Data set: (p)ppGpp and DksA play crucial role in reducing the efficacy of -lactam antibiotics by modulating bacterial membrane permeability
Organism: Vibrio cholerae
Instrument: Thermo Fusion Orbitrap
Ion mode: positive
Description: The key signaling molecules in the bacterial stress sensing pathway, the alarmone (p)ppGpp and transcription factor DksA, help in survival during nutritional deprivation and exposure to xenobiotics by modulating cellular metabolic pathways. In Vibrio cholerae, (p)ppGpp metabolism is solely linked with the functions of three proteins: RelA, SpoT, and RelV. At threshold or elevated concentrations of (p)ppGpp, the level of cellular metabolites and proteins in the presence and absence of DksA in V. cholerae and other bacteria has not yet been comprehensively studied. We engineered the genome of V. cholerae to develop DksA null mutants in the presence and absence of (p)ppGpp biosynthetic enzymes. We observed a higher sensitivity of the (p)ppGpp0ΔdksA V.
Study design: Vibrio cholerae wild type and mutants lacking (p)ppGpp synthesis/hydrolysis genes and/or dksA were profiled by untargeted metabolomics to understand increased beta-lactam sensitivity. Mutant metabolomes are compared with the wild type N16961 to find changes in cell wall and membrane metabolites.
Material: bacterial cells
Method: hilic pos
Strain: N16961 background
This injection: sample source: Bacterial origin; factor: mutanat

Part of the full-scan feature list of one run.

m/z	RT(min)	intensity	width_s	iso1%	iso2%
266.7530	1.55	5.7e3	7	-	-
376.6781	1.55	5.7e3	9	-	-
511.5751	1.55	5.5e3	9	-	-
445.1204	1.55	5.5e3	27	-	-
79.9898	1.55	4.9e3	16	-	-
262.7580	1.58	3.6e4	16	-	-
410.6233	1.58	2.5e4	14	-	-
231.0994	1.58	1.9e4	18	-	-
299.1983	1.58	1.7e4	18	-	-
544.5117	1.58	1.4e4	11	-	-
789.4674	1.58	1.4e4	16	54	-
189.0524	1.58	1.3e4	14	-	-
271.1306	1.58	1.2e4	28	-	-
363.7098	1.58	1.1e4	11	-	-
414.6180	1.58	1.1e4	11	-	-
490.2646	1.58	1.1e4	30	-	-
120.9663	1.58	8.6e3	16	-	-
378.6753	1.58	8.4e3	14	-	-
562.4831	1.58	8.3e3	11	-	-
361.7125	1.58	8.1e3	11	-	-
391.2844	1.58	8.1e3	41	-	-
380.6725	1.58	6.9e3	12	-	-
497.5982	1.58	6.3e3	7	-	-
694.3744	1.58	6.2e3	9	-	-
324.7115	1.58	5.3e3	9	-	-
548.5065	1.58	5.1e3	7	-	-
908.3840	1.58	5.0e3	9	-	-
336.6907	1.61	4.1e4	16	-	-
260.7609	1.61	4.0e4	16	-	-
334.6934	1.61	3.4e4	16	-	-
338.6881	1.61	2.7e4	18	-	-
246.7840	1.61	2.0e4	16	-	-
130.1591	1.61	1.8e4	56	-	-
322.7139	1.61	1.7e4	16	-	-
264.7554	1.61	1.7e4	16	-	-
159.1128	1.61	1.7e4	21	-	-
468.5818	1.61	1.7e4	16	-	-
408.6260	1.61	1.3e4	14	-	-
392.6519	1.61	1.3e4	16	-	-
340.6856	1.61	1.1e4	16	-	-
287.7798	1.61	1.0e4	12	-	-
454.6051	1.61	1.0e4	18	-	-
692.3770	1.61	8.7e3	9	-	-
564.3382	1.61	8.0e3	35	-	-
721.5068	1.61	7.9e3	14	-	-
398.6440	1.61	7.1e3	16	-	-
818.3592	1.61	6.9e3	23	-	-
903.4287	1.61	6.7e3	14	-	-
530.5352	1.61	6.0e3	9	-	-
537.1662	1.61	6.0e3	11	-	-
365.7072	1.61	5.5e3	11	-	-
480.2806	1.61	5.1e3	23	-	-
109.0761	1.61	4.9e3	44	-	-
889.4519	1.61	4.8e3	9	-	-
114.8928	1.64	6.9e4	19	-	-
484.2542	1.64	3.2e4	25	-	-
114.8939	1.64	2.9e4	18	-	-
320.7167	1.64	2.7e4	16	-	-
680.4806	1.64	2.1e4	41	49	-
186.8283	1.64	2.0e4	18	-	-
353.2224	1.64	2.0e4	27	27	-
96.9219	1.64	1.6e4	18	-	-
859.5728	1.64	1.4e4	7	-	-
113.1074	1.64	1.3e4	57	-	-
116.8910	1.64	1.3e4	18	-	-
880.5019	1.64	9.8e3	11	-	-
866.5253	1.64	9.7e3	9	-	-
885.4575	1.64	8.9e3	12	-	-
769.5414	1.64	7.7e3	18	-	-
884.4959	1.64	7.5e3	11	-	-
298.1423	1.64	7.3e3	16	-	-
118.0863	1.64	7.1e3	16	-	-
170.8544	1.64	7.0e3	14	-	-
901.4312	1.64	7.0e3	14	-	-
108.0557	1.64	6.2e3	18	-	-
304.7428	1.64	6.1e3	14	-	-
292.2200	1.64	5.9e3	48	-	-
175.1329	1.64	5.9e3	46	-	-
910.3817	1.64	5.6e3	11	-	-
116.0707	1.64	5.0e3	11	-	-
215.1254	1.64	5.0e3	23	-	-
796.7845	1.67	4.6e4	9	-	-
794.7874	1.67	3.9e4	9	-	-
798.7817	1.67	3.9e4	9	-	-
817.7139	1.67	3.5e4	7	-	-
819.7110	1.67	2.8e4	7	-	-
192.1594	1.67	2.8e4	21	-	-
800.7791	1.67	2.5e4	7	-	-
821.7082	1.67	2.5e4	7	-	-
838.6435	1.67	2.4e4	7	-	-
815.7167	1.67	2.3e4	9	-	-
122.0813	1.67	2.0e4	30	-	-
836.6460	1.67	1.9e4	7	-	-
803.7374	1.67	1.8e4	9	-	-
801.7398	1.67	1.8e4	7	-	-
840.6407	1.67	1.7e4	11	-	-
822.6694	1.67	1.6e4	5	-	-
861.5699	1.67	1.5e4	9	-	-
782.8077	1.67	1.5e4	7	-	-
241.1546	1.67	1.5e4	16	-	-
842.6380	1.67	1.4e4	5	-	-
297.0583	1.67	1.4e4	30	-	-
824.6668	1.67	1.3e4	11	-	-
843.5987	1.67	1.3e4	9	-	-
813.7195	1.67	1.2e4	7	-	-
857.5751	1.67	1.2e4	11	-	-
663.4537	1.67	1.2e4	30	-	-
69.0449	1.67	1.2e4	9	-	-
820.6722	1.67	9.7e3	7	-	-
863.5670	1.67	9.5e3	11	-	-
882.4995	1.67	9.1e3	9	-	-
864.5280	1.67	8.9e3	12	-	-
194.1468	1.67	8.3e3	39	-	-
430.2436	1.67	7.6e3	11	-	-
841.6021	1.67	7.0e3	11	-	-
98.9189	1.67	6.6e3	16	-	-
283.2245	1.67	5.9e3	16	-	-
285.0984	1.67	5.6e3	14	-	-
116.0529	1.67	5.5e3	18	-	-
381.2173	1.67	5.5e3	14	-	-
294.1198	1.67	5.3e3	20	-	-
115.0754	1.67	5.3e3	21	-	-
368.2416	1.67	4.7e3	18	-	-
775.8552	1.70	6.0e4	7	-	-
750.9315	1.70	5.3e4	9	-	-
777.8522	1.70	5.0e4	7	-	-
773.8579	1.70	4.7e4	9	-	-
349.0546	1.70	4.0e4	9	-	-
779.8493	1.70	3.6e4	7	-	-
771.8608	1.70	2.5e4	5	-	-
760.9170	1.70	2.1e4	12	-	-
265.1960	1.70	2.0e4	35	29	-
583.4545	1.70	1.8e4	11	-	-
761.8781	1.70	1.6e4	5	-	-
740.9490	1.70	1.5e4	7	-	-
736.9552	1.70	1.3e4	7	-	-
748.9346	1.70	1.3e4	9	-	-
792.7901	1.70	1.2e4	7	-	-
196.1445	1.70	9.1e3	21	-	-
203.0811	1.70	7.0e3	44	-	-
448.2542	1.70	6.8e3	20	-	-
323.2986	1.70	6.6e3	28	-	-
333.0807	1.70	6.0e3	7	-	-
269.0995	1.70	5.5e3	27	-	-
137.1326	1.70	5.2e3	25	-	-
758.9200	1.73	5.2e4	9	-	-
732.9960	1.73	2.2e4	58	-	-
572.9898	1.73	1.8e4	11	-	-
573.9880	1.73	1.7e4	9	-	-
738.9517	1.73	1.5e4	9	-	-
340.1252	1.73	1.3e4	21	-	-
895.0032	1.73	1.0e4	9	-	-
485.2578	1.73	9.3e3	43	-	-
894.0050	1.73	9.0e3	16	-	-
893.0061	1.73	8.7e3	16	-	-
571.9912	1.73	8.1e3	9	-	-
570.9928	1.73	6.7e3	19	-	-
136.1050	1.73	6.0e3	20	-	-
413.2172	1.73	5.0e3	20	-	-
502.2436	1.73	4.9e3	18	-	-
219.2085	1.73	4.7e3	23	-	-
127.0503	1.76	1.7e4	12	-	-
574.9868	1.76	1.5e4	11	-	-
534.2911	1.76	9.1e3	30	-	-
611.1846	1.76	4.7e3	32	-	-
759.2224	1.76	4.6e3	23	-	-
94.0323	1.78	1.4e4	11	-	-
306.3067	1.78	8.6e3	7	-	-
312.0960	1.78	7.5e3	26	-	-
337.3143	1.78	5.2e3	30	-	-
360.9770	1.81	3.7e4	63	-	-
343.2956	1.81	2.8e4	11	-	-
251.1503	1.81	2.2e4	19	-	-
734.9927	1.81	2.2e4	58	-	-
127.0867	1.81	1.2e4	16	-	-
95.0241	1.81	5.1e3	18	-	-
358.9799	1.84	6.1e4	88	-	-
150.0550	1.84	3.9e4	12	-	-
256.2999	1.84	3.4e4	9	-	-
158.0812	1.84	1.6e4	27	-	-
736.9893	1.84	1.5e4	58	-	-
90.0551	1.84	7.9e3	12	-	-
170.0965	1.84	5.2e3	37	-	-
176.0918	1.87	2.7e4	14	-	-
214.1550	1.87	1.5e4	16	-	-
303.9794	1.87	1.5e4	58	-	-
150.1125	1.87	7.5e3	60	-	-
627.9906	1.87	6.7e3	51	-	-
403.5154	1.87	5.4e3	14	-	-
685.2036	1.87	4.9e3	42	-	-
170.0812	1.90	1.7e4	18	-	-
123.0917	1.90	7.8e3	25	-	-
363.2608	1.90	7.4e3	9	-	-
113.0347	1.90	6.7e3	14	-	-
228.1707	1.90	6.0e3	18	-	-
402.5168	1.90	5.6e3	46	-	-
537.1655	1.90	5.4e3	11	-	-
719.5385	1.90	5.2e3	21	-	-
246.0972	1.93	2.3e4	26	-	-
362.9739	1.93	1.5e4	65	-	-
